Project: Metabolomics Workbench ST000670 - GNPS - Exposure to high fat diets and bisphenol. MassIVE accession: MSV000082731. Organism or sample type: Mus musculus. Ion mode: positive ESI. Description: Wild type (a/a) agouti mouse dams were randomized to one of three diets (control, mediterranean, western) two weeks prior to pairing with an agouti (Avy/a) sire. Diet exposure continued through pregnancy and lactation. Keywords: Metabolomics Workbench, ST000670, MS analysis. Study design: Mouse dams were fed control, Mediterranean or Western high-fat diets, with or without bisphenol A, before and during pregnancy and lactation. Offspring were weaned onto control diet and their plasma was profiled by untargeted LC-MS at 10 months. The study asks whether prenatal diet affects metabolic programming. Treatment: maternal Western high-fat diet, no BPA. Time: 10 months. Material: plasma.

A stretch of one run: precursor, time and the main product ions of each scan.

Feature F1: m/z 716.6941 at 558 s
59.062 : 42 | 680.621 : 4
703.695 : 71 | 716.693 : 100

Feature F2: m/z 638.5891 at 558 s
57.072 : 6 | 313.273 : 29
314.276 : 28 | 339.294 : 39
340.293 : 26 | 341.303 : 12
364.369 : 16 | 367.321 : 12
368.321 : 20 | 370.355 : 12
603.528 : 21 | 620.605 : 100
620.683 : 11 | 621.311 : 42

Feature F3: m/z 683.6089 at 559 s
369.353 : 7 | 370.356 : 11
641.634 : 21 | 644.641 : 25
679.615 : 100 | 680.619 : 15

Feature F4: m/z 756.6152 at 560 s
184.073 : 3 | 337.241 : 2
355.253 : 10 | 360.354 : 1
373.264 : 6 | 397.293 : 1
415.308 : 1 | 439.374 : 1
696.587 : 28 | 714.595 : 1
736.650 : 3 | 745.628 : 3
745.742 : 16 | 756.609 : 100

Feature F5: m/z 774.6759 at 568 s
88.112 : 10 | 184.073 : 3
257.223 : 1 | 301.216 : 1
318.212 : 1 | 319.226 : 2
369.350 : 12 | 518.492 : 1
520.512 : 1 | 687.464 : 1
687.567 : 16 | 687.617 : 6
687.678 : 1 | 711.631 : 1
715.457 : 1 | 715.498 : 1
731.507 : 1 | 756.568 : 1
756.726 : 1 | 774.676 : 100

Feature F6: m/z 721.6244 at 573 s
59.062 : 20 | 343.219 : 6
369.356 : 20 | 411.352 : 8
439.380 : 43 | 467.408 : 20
467.419 : 7 | 492.404 : 3
495.439 : 36 | 523.482 : 7
523.501 : 3 | 551.505 : 12
579.532 : 3 | 580.536 : 4
663.441 : 6 | 663.572 : 12
663.646 : 3 | 712.577 : 34
712.644 : 89 | 721.625 : 100

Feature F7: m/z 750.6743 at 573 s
88.112 : 43 | 295.226 : 3
369.349 : 4 | 439.378 : 23
451.223 : 9 | 467.404 : 8
492.402 : 4 | 495.442 : 8
551.496 : 8 | 580.532 : 8
595.336 : 3 | 663.453 : 13
663.567 : 10 | 712.578 : 23
712.644 : 41 | 721.474 : 65
721.537 : 7 | 721.625 : 100
721.732 : 10 | 750.673 : 96

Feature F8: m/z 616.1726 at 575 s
301.141 : 1 | 413.265 : 18
498.149 : 2 | 557.165 : 11
573.404 : 1 | 573.506 : 1
614.200 : 1 | 616.177 : 100

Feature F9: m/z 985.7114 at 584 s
291.231 : 5 | 655.496 : 6
821.664 : 2 | 854.719 : 2
890.725 : 9 | 963.728 : 46
980.756 : 11 | 985.711 : 100

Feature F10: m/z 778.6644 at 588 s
239.059 : 3 | 255.052 : 2
271.047 : 6 | 289.057 : 3
343.223 : 4 | 465.232 : 2
479.303 : 6 | 479.407 : 4
481.423 : 9 | 491.338 : 15
505.423 : 5 | 507.330 : 3
507.442 : 6 | 521.453 : 2
523.470 : 2 | 561.500 : 3
617.180 : 3 | 711.568 : 67
711.672 : 3 | 715.661 : 3
731.587 : 6 | 743.620 : 55
744.630 : 2 | 750.561 : 27
750.631 : 4 | 750.679 : 5
760.642 : 4 | 760.740 : 3
761.630 : 18 | 761.992 : 2
778.672 : 100

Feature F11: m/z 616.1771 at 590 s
102.126 : 1 | 149.023 : 2
165.090 : 4 | 167.033 : 1
175.132 : 1 | 307.101 : 1
307.112 : 3 | 325.215 : 2
363.170 : 7 | 401.347 : 1
419.232 : 7 | 429.373 : 25
475.298 : 5 | 475.316 : 3
478.318 : 1 | 492.360 : 3
492.399 : 25 | 498.147 : 2
498.167 : 4 | 557.168 : 16
614.191 : 2 | 616.177 : 100

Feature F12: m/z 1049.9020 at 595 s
184.073 : 14 | 647.501 : 1
671.504 : 2 | 923.710 : 32
992.769 : 16 | 1031.914 : 3
1049.902 : 100

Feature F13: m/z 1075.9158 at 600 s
184.073 : 13 | 685.477 : 2
795.678 : 2 | 949.725 : 3
973.713 : 6 | 973.805 : 41
1075.916 : 100

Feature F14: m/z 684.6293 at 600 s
81.069 : 4 | 175.145 : 3
193.194 : 4 | 203.176 : 3
219.215 : 3 | 233.224 : 3
243.213 : 6 | 287.270 : 3
313.270 : 3 | 369.350 : 100
387.357 : 6 | 467.412 : 4
649.589 : 17 | 649.638 : 12
667.675 : 3 | 684.627 : 99

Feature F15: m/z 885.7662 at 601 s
59.062 : 10 | 561.486 : 1
573.486 : 9 | 585.487 : 6
587.500 : 3 | 597.487 : 2
599.502 : 9 | 601.517 : 1
853.732 : 2 | 864.812 : 1
865.724 : 3 | 870.749 : 4
882.755 : 25 | 885.765 : 100

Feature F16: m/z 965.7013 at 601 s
88.112 : 3 | 269.226 : 3
287.236 : 3 | 337.274 : 11
599.503 : 90 | 623.502 : 48
903.744 : 11 | 920.769 : 11
965.700 : 100

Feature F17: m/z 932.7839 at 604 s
611.502 : 5 | 914.834 : 5
925.726 : 100 | 925.800 : 15

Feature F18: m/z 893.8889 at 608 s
561.486 : 8 | 597.487 : 4
599.505 : 11 | 858.753 : 19
879.743 : 100

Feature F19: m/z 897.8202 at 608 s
263.237 : 5 | 337.274 : 4
597.488 : 13 | 598.492 : 25
599.502 : 75 | 600.505 : 100
601.521 : 18 | 602.521 : 30
862.737 : 9 | 879.741 : 4
880.745 : 94 | 894.895 : 6

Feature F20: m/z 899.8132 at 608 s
263.236 : 3 | 597.488 : 4
598.491 : 10 | 599.503 : 46
600.506 : 100 | 601.511 : 65
602.516 : 57 | 603.525 : 7
604.527 : 6 | 864.745 : 3
880.748 : 11 | 882.756 : 44
897.773 : 4

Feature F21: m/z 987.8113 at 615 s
625.518 : 9 | 626.520 : 14
628.541 : 4 | 650.524 : 5
651.537 : 8 | 652.536 : 15
956.780 : 9 | 973.805 : 100
987.818 : 21

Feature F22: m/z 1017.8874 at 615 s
88.112 : 11 | 625.513 : 6
626.515 : 8 | 650.539 : 4
651.534 : 6 | 652.540 : 8
877.716 : 4 | 902.731 : 4
905.720 : 5 | 905.763 : 3
956.773 : 9 | 957.689 : 3
973.805 : 100 | 987.703 : 9
987.810 : 68 | 987.888 : 4
1014.592 : 4

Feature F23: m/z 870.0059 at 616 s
523.466 : 3 | 575.503 : 100
597.491 : 4 | 599.500 : 4
782.575 : 13

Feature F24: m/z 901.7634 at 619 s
599.504 : 6 | 600.508 : 30
601.513 : 70 | 602.520 : 98
603.528 : 100 | 604.530 : 77
605.540 : 3 | 866.761 : 5
877.728 : 15 | 883.766 : 4
884.772 : 68 | 898.908 : 4

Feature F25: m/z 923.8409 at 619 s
313.259 : 8 | 314.257 : 4
575.505 : 63 | 576.508 : 100
577.519 : 16 | 578.523 : 25
601.520 : 12 | 602.524 : 21
623.504 : 6 | 624.508 : 13
625.521 : 10 | 626.525 : 20
649.520 : 12 | 650.524 : 31
652.540 : 4 | 903.745 : 11
906.767 : 34 | 913.798 : 5
920.833 : 4

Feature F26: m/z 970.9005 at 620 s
88.112 : 21 | 89.115 : 4
968.865 : 100

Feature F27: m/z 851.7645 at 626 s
550.490 : 6 | 551.499 : 16
552.505 : 25 | 553.510 : 35
554.516 : 23 | 575.504 : 7
576.508 : 40 | 577.513 : 100
578.515 : 71 | 579.526 : 10
580.529 : 8 | 834.757 : 3

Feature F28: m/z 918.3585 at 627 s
611.927 : 4 | 612.888 : 28
613.892 : 100 | 614.900 : 32
615.514 : 5 | 615.896 : 5
918.353 : 88

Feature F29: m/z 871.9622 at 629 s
161.132 : 4 | 243.209 : 3
367.338 : 18 | 369.353 : 100
575.505 : 10 | 688.601 : 23
855.740 : 3

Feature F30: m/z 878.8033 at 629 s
369.353 : 2 | 575.506 : 1
576.509 : 3 | 577.512 : 9
578.517 : 15 | 579.523 : 15
580.530 : 10 | 581.534 : 5
601.520 : 1 | 602.525 : 3
603.528 : 9 | 604.531 : 13
605.535 : 9 | 606.547 : 1
688.607 : 1 | 843.771 : 1
861.776 : 4 | 872.771 : 1
878.804 : 100
